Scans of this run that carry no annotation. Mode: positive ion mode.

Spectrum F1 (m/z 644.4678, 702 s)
m/z	интенсивность
284.268	10
325.304	13
362.349	9
363.356	9
383.363	11
385.326	9
441.282	13
469.016	12
509.194	8
511.709	16
563.957	8
641.336	10
641.930	14
642.424	10
642.555	12
642.588	11
642.779	18
644.466	100

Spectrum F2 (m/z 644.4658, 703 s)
m/z	интенсивность
215.145	8
360.260	6
363.345	7
389.220	11
461.271	9
511.159	13
520.958	9
559.999	7
578.983	7
587.550	6
600.502	7
600.997	6
601.279	7
611.894	6
640.851	7
641.336	18
641.571	6
644.464	100

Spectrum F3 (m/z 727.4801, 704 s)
m/z	интенсивность
208.095	12
335.224	10
357.889	9
467.310	10
485.031	10
541.336	9
562.511	12
609.443	11
673.945	10
685.433	19
685.710	8
686.438	21
705.008	8
724.820	12
725.167	14
725.462	26
725.830	48
727.477	100

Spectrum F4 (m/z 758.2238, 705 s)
m/z	интенсивность
147.066	100
149.048	30
167.053	47
207.030	30
221.084	53
239.094	38
281.051	67
285.016	50
299.061	72
300.058	25
326.977	24
341.017	63
343.021	24
355.070	77
359.027	47
415.038	55
429.098	27
431.089	31

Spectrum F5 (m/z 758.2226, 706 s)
m/z	интенсивность
147.068	49
149.044	31
164.008	18
167.057	47
221.085	43
267.000	23
281.051	100
299.063	36
300.069	29
341.018	37
342.019	25
355.068	25
359.025	23
360.019	22
415.033	51
416.038	19
429.092	41
503.120	31

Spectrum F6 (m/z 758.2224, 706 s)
m/z	интенсивность
147.068	21
149.046	39
167.054	21
207.030	29
225.040	52
226.043	27
239.096	37
281.050	75
282.056	24
299.061	100
300.066	26
341.016	50
355.069	57
359.025	38
360.027	23
415.031	52
429.085	31
503.118	27

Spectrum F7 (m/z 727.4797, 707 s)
m/z	интенсивность
105.070	7
120.966	8
131.104	8
214.952	6
266.093	9
291.212	9
333.205	11
529.403	6
561.485	7
588.545	6
644.976	7
685.418	9
686.430	12
724.815	13
725.183	8
725.492	22
725.830	14
727.481	100

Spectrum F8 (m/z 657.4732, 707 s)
m/z	интенсивность
151.143	17
256.038	13
299.276	8
388.269	5
417.033	9
426.683	7
549.847	10
551.597	5
557.374	7
559.440	8
587.542	17
588.554	7
589.555	9
611.359	5
655.029	13
655.362	13
657.475	100

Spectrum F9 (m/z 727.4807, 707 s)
m/z	интенсивность
182.961	5
221.084	6
253.195	8
401.207	6
464.350	6
473.284	6
487.139	6
583.459	8
641.381	7
646.973	5
657.524	8
659.559	7
685.434	12
724.463	6
725.188	14
725.487	16
725.844	11
727.482	100

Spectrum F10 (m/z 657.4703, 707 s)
m/z	интенсивность
115.960	12
246.078	14
425.007	9
429.298	16
430.210	7
515.339	12
539.375	8
587.546	18
589.428	7
593.037	8
596.427	8
599.969	10
616.992	11
653.575	10
653.636	7
654.564	16
654.870	8
657.471	100

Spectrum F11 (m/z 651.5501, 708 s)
m/z	интенсивность
115.084	10
312.298	8
393.172	7
404.234	7
409.268	7
411.388	6
581.436	3
585.382	7
587.489	8
648.409	8
648.574	10
648.757	11
649.396	8
649.487	6
651.557	100

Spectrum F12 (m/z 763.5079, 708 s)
m/z	интенсивность
120.965	17
164.013	28
176.997	18
223.081	18
285.010	19
300.065	16
338.170	16
341.039	25
417.050	17
599.495	40
600.503	17
621.484	100
622.487	22
705.494	20
706.502	20
745.170	20
761.602	30
763.508	35

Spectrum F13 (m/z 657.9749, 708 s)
m/z	интенсивность
136.059	14
145.048	17
174.951	12
215.174	12
262.078	14
319.957	10
332.211	14
373.331	9
482.157	18
489.021	14
516.349	13
587.544	15
588.544	12
614.997	11
655.060	15
655.614	9
656.259	11
657.980	100

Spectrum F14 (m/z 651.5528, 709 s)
m/z	интенсивность
104.076	12
222.082	5
230.040	5
239.087	5
253.047	6
384.358	5
407.307	5
433.176	5
514.984	5
541.116	4
541.364	5
581.263	6
598.519	4
612.533	5
613.032	4
648.421	11
649.423	4
651.555	100

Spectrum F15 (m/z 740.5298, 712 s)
m/z	интенсивность
97.066	48
117.088	75
150.105	97
185.072	46
190.973	49
215.147	54
233.085	53
246.084	100
269.021	57
306.272	46
336.188	79
390.276	48
545.862	53
573.418	61
596.529	50
642.449	65
679.433	63
736.674	48

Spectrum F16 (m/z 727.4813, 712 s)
m/z	интенсивность
164.011	2
258.927	2
309.192	2
340.162	2
404.255	2
428.786	3
641.384	3
660.576	4
661.447	3
681.062	3
685.428	4
686.448	4
724.832	3
725.171	6
725.395	3
725.496	9
725.828	2
727.481	100

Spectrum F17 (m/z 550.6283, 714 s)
m/z	интенсивность
191.000	7
242.170	6
284.288	6
296.302	8
298.363	8
330.975	7
331.213	6
367.146	5
377.195	6
421.147	4
426.149	6
450.968	9
461.260	6
503.220	6
531.289	6
547.516	7
549.061	6
550.628	100

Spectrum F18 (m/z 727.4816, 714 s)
m/z	интенсивность
97.067	2
190.975	2
353.079	2
370.150	2
583.460	2
590.967	2
641.354	2
646.960	3
669.338	2
685.428	2
700.131	2
706.545	2
724.859	2
725.162	6
725.387	2
725.498	6
725.814	4
727.475	100

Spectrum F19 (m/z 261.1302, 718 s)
m/z	интенсивность
147.089	8
152.983	17
167.072	8
186.051	17
258.112	7
261.132	100

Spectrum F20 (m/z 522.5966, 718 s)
m/z	интенсивность
117.967	89
209.077	59
217.956	77
250.134	60
266.110	57
279.002	63
298.342	66
319.002	56
328.100	61
367.147	42
386.199	50
451.009	37
451.530	100
455.952	42
503.664	85
507.405	85
508.450	59
520.500	65

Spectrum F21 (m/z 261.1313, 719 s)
m/z	интенсивность
120.967	8
124.098	10
131.053	7
149.108	10
151.975	9
160.970	6
162.981	9
173.083	11
179.165	11
204.112	9
204.147	6
206.089	11
245.150	5
259.217	5
261.130	100

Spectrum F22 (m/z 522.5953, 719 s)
m/z	интенсивность
115.967	14
165.088	11
169.051	8
171.065	11
181.158	20
201.008	8
270.311	14
507.413	10
522.594	100

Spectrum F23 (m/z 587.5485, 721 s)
m/z	интенсивность
173.119	3
229.176	3
330.828	2
337.934	2
381.317	2
393.965	1
417.958	2
440.953	3
488.046	2
504.995	4
521.962	2
540.447	2
558.016	2
567.430	3
574.896	1
585.270	4
585.491	2
587.551	100

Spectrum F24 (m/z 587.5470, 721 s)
m/z	интенсивность
231.169	4
241.069	3
291.021	4
310.298	4
371.160	2
443.402	3
451.211	6
460.126	2
503.935	4
534.105	3
545.488	2
585.398	2
585.516	3
587.548	100

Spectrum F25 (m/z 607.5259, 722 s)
m/z	интенсивность
95.086	5
361.184	8
423.333	5
437.222	5
521.989	6
528.985	7
550.981	6
558.500	5
593.660	3
605.384	13
607.522	100

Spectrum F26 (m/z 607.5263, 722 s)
m/z	интенсивность
115.963	5
154.972	5
207.067	2
310.315	3
329.070	4
391.071	4
475.978	6
525.958	2
547.555	2
560.507	4
565.580	3
567.458	2
604.415	3
605.331	3
605.399	4
607.529	100

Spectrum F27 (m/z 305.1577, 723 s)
m/z	интенсивность
160.112	5
168.975	8
212.245	7
220.898	14
305.158	100

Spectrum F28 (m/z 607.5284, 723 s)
m/z	интенсивность
253.115	7
310.302	5
319.143	6
365.436	6
394.990	4
395.076	4
438.988	3
440.194	3
507.351	4
565.569	3
588.939	3
604.326	5
604.404	5
607.534	100

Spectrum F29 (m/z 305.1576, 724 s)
m/z	интенсивность
303.136	9
303.236	10
305.161	100

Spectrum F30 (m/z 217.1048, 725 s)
m/z	интенсивность
121.080	4
134.067	6
147.105	10
215.166	11
217.104	100

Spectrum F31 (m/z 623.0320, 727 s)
m/z	интенсивность
331.956	19
351.953	8
353.956	8
373.965	7
393.967	29
413.978	9
414.975	9
415.975	18
455.986	24
475.994	29
476.991	7
477.991	34
478.999	9
538.009	10
540.006	92
541.012	21
558.016	26
623.039	100

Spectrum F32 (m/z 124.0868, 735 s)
m/z	интенсивность
96.065	10
107.056	14
109.073	9
122.096	4
124.085	100

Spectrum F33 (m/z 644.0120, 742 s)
m/z	интенсивность
169.051	12
177.119	10
180.944	11
244.886	12
262.258	12
273.049	13
306.997	10
317.795	13
365.145	10
391.718	14
402.218	12
409.182	10
490.085	12
490.925	12
536.937	11
558.005	12
568.333	15
644.009	100

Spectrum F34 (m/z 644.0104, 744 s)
m/z	интенсивность
137.128	8
140.026	8
195.829	10
196.081	8
203.137	9
222.017	10
230.872	7
250.934	7
260.074	9
268.069	8
281.056	7
315.797	10
345.997	8
444.780	7
517.741	9
528.363	7
546.948	7
644.009	100

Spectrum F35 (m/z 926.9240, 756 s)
m/z	интенсивность
229.890	19
235.901	23
244.865	29
246.863	100
248.868	18
259.899	28
264.881	21
278.900	15
295.914	15
295.993	16
306.889	16
308.142	15
324.903	21
622.039	24
677.966	16
678.001	16
705.968	17
721.954	28

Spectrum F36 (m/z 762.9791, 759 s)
m/z	интенсивность
248.905	6
419.897	6
482.002	9
488.910	7
519.984	11
540.024	11
564.019	7
602.018	34
622.037	8
675.964	10
677.963	99
678.966	22
695.976	42
696.973	16
719.957	14
721.954	100
722.956	32
739.959	27

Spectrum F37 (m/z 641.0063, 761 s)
m/z	интенсивность
246.867	30
270.989	22
282.911	21
350.892	22
392.826	22
405.741	33
427.238	19
432.947	25
448.774	22
465.068	19
523.741	26
527.802	34
530.938	31
602.020	100
603.026	26
622.097	26
631.012	26
640.998	28

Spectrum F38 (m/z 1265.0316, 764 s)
m/z	интенсивность
230.893	13
233.960	10
248.900	9
540.012	14
622.017	13
641.833	12
644.010	100
645.015	12
646.021	9
705.990	15
713.967	9
801.766	9
815.284	10
850.656	9
851.910	15
861.755	13
917.926	9
926.808	9

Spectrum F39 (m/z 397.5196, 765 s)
m/z	интенсивность
113.964	12
115.960	100
133.972	32
186.962	19
229.917	10
245.930	10
269.940	10
287.941	9
290.931	9
298.969	8
318.988	9
331.960	16
332.946	10
351.960	16
352.948	13
355.958	11
373.962	20
395.960	12

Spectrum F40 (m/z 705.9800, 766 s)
m/z	интенсивность
230.884	16
317.791	12
327.078	12
393.966	13
424.999	15
443.096	12
466.726	12
471.712	12
504.712	12
585.072	12
602.038	15
613.624	12
621.993	12
622.029	27
627.342	16
644.014	100
644.997	14
705.985	31

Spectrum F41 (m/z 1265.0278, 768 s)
m/z	интенсивность
303.817	5
361.129	7
500.701	9
568.633	8
613.125	9
622.025	25
623.031	13
626.613	6
644.009	100
644.185	7
645.009	6
673.659	5
739.957	6
805.858	8
813.968	6
825.546	10
917.294	10
1129.159	7

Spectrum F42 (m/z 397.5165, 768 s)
m/z	интенсивность
113.965	27
115.959	100
116.964	8
131.976	12
133.968	36
177.976	9
206.925	8
277.966	13
286.980	11
298.982	9
308.982	15
318.979	15
328.971	9
336.985	8
337.003	8
338.990	11
373.961	14
393.970	17

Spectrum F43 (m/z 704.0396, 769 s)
m/z	интенсивность
113.967	17
140.066	15
160.964	12
233.993	14
258.014	14
320.843	18
347.999	15
441.750	17
467.853	12
539.995	17
540.032	17
574.621	15
602.010	12
622.041	22
644.012	100
665.957	15
697.973	17
699.068	12

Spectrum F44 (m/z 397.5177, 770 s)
m/z	интенсивность
113.962	7
115.958	100
131.973	16
133.971	29
166.979	6
186.963	6
247.928	6
307.977	8
308.983	6
317.978	6
318.981	12
327.984	7
336.990	9
346.989	6
351.942	6
353.971	9
393.965	15
395.981	10

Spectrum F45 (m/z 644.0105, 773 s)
m/z	интенсивность
202.984	9
229.038	8
291.938	6
317.175	5
392.996	10
412.856	8
413.792	7
435.990	5
446.770	6
486.770	9
539.998	7
541.000	6
582.037	8
602.025	32
603.059	10
619.969	6
622.049	10
644.016	100

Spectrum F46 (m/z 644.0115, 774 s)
m/z	интенсивность
116.001	9
194.943	10
233.980	9
254.932	13
269.942	9
328.937	9
370.882	9
393.951	9
417.959	10
442.834	9
494.683	11
515.585	10
540.000	13
601.127	12
602.027	49
603.030	10
637.966	12
644.010	100

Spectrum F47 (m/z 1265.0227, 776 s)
m/z	интенсивность
531.699	6
622.024	38
623.025	6
644.011	100
645.018	19
648.306	7
665.884	10
717.030	6
721.955	10
722.943	5
828.758	6
909.899	5
961.487	6
1059.225	7
1062.456	5
1078.988	7
1101.318	7
1124.331	5

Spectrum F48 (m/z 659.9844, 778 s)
m/z	интенсивность
188.033	21
238.942	14
298.878	17
309.995	26
398.972	22
404.870	15
423.113	13
488.892	12
506.190	12
520.010	13
528.308	19
536.706	15
582.006	18
599.955	21
602.019	100
624.026	14
640.033	18
656.031	14

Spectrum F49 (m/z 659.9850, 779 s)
m/z	интенсивность
127.992	17
248.891	11
314.827	11
331.959	22
350.876	11
451.076	11
455.975	10
494.779	14
500.774	9
521.995	12
540.011	10
555.643	10
602.019	100
603.009	11
613.604	12
613.973	11
614.048	13
657.979	10

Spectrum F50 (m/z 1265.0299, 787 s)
m/z	интенсивность
299.997	17
379.072	10
423.470	16
457.909	15
612.849	10
614.784	9
622.027	7
644.011	100
645.010	28
713.985	9
721.934	7
751.613	14
762.225	12
899.743	7
1089.779	14
1114.322	9
1176.540	7
1199.820	9

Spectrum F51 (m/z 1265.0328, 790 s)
m/z	интенсивность
242.271	6
624.937	8
642.633	12
644.014	100
644.153	11
765.863	9
833.809	7
915.902	6
929.636	4
943.916	8
1106.839	10
1134.315	11
1198.882	7

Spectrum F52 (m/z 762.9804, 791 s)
m/z	интенсивность
125.993	11
135.947	14
395.005	10
415.970	13
443.103	10
539.998	17
602.022	55
603.039	9
622.037	12
637.959	9
638.978	12
677.969	100
678.971	25
695.972	57
705.994	9
721.958	65
722.945	13
739.960	19

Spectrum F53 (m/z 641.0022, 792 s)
m/z	интенсивность
267.989	16
324.005	22
346.036	16
359.347	17
362.939	23
418.680	14
475.004	14
496.733	17
518.006	15
540.024	19
541.003	19
541.959	16
545.760	22
602.014	44
602.037	50
603.015	100
623.957	19
640.995	41

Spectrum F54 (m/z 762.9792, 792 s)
m/z	интенсивность
140.071	13
333.949	11
518.010	11
520.015	16
540.001	16
540.369	11
602.032	30
622.036	12
677.902	15
677.961	100
678.952	12
679.986	10
695.982	28
696.965	14
719.977	10
721.955	54
722.957	19
739.973	32

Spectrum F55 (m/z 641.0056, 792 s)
m/z	интенсивность
415.985	12
452.876	13
454.003	16
455.979	17
456.006	19
480.714	13
480.816	15
489.795	14
549.953	16
554.801	12
601.944	16
602.028	100
603.030	39
618.752	19
619.980	20
622.009	15
624.735	12
641.006	31

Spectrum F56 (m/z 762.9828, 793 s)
m/z	интенсивность
282.913	14
314.951	12
395.971	14
399.960	12
482.004	12
540.014	21
602.023	61
677.975	100
678.976	37
693.997	18
695.957	14
695.983	19
696.970	12
720.950	11
721.960	43
722.941	27
739.960	25
740.958	16

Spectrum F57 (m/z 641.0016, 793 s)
m/z	интенсивность
239.085	18
370.831	17
373.965	26
464.867	16
519.988	10
542.004	15
542.758	9
544.912	10
581.891	11
582.015	28
602.015	100
602.087	9
602.983	14
603.034	11
622.015	17
637.972	12
638.988	12
640.998	61

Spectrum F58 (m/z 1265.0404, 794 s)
m/z	интенсивность
152.055	10
216.929	10
457.953	7
476.824	11
585.031	7
592.645	6
606.089	5
633.538	8
644.009	100
644.955	9
645.001	15
652.839	4
806.811	5
829.719	6
920.583	6
971.210	6
1144.401	8
1160.923	6

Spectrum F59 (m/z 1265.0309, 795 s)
m/z	интенсивность
536.629	6
554.713	5
598.989	7
622.041	7
622.061	9
643.476	8
643.843	10
644.006	100
644.996	11
645.030	12
851.904	8
887.876	8
939.878	7
974.051	9
980.659	7
1095.379	7
1171.567	6
1187.259	9

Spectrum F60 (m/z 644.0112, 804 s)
m/z	интенсивность
287.987	10
291.842	14
306.916	12
346.850	16
352.022	10
382.883	5
393.978	12
455.975	16
456.989	12
540.001	12
558.008	10
602.026	52
602.081	8
603.016	18
637.974	8
639.961	10
640.003	8
644.009	100

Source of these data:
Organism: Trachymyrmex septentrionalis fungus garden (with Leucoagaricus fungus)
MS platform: maXis
Study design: Fungus gardens of the ant Trachymyrmex septentrionalis were collected from colonies at several sites and extracted with dichloromethane-methanol. The study is a survey of fungus garden chemistry by LC-MS/MS, with solvent blanks and standard mixes as controls.
Sample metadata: extract: dichloromethane-methanol 2:1; material: fungus garden; latitude and longitude as deposited: 33.08 N, 81.77 W; setting: Georgia (colony collection site); health: healthy; method: UPLC C18 reversed phase, maXis Q-TOF, ESI positive
Study: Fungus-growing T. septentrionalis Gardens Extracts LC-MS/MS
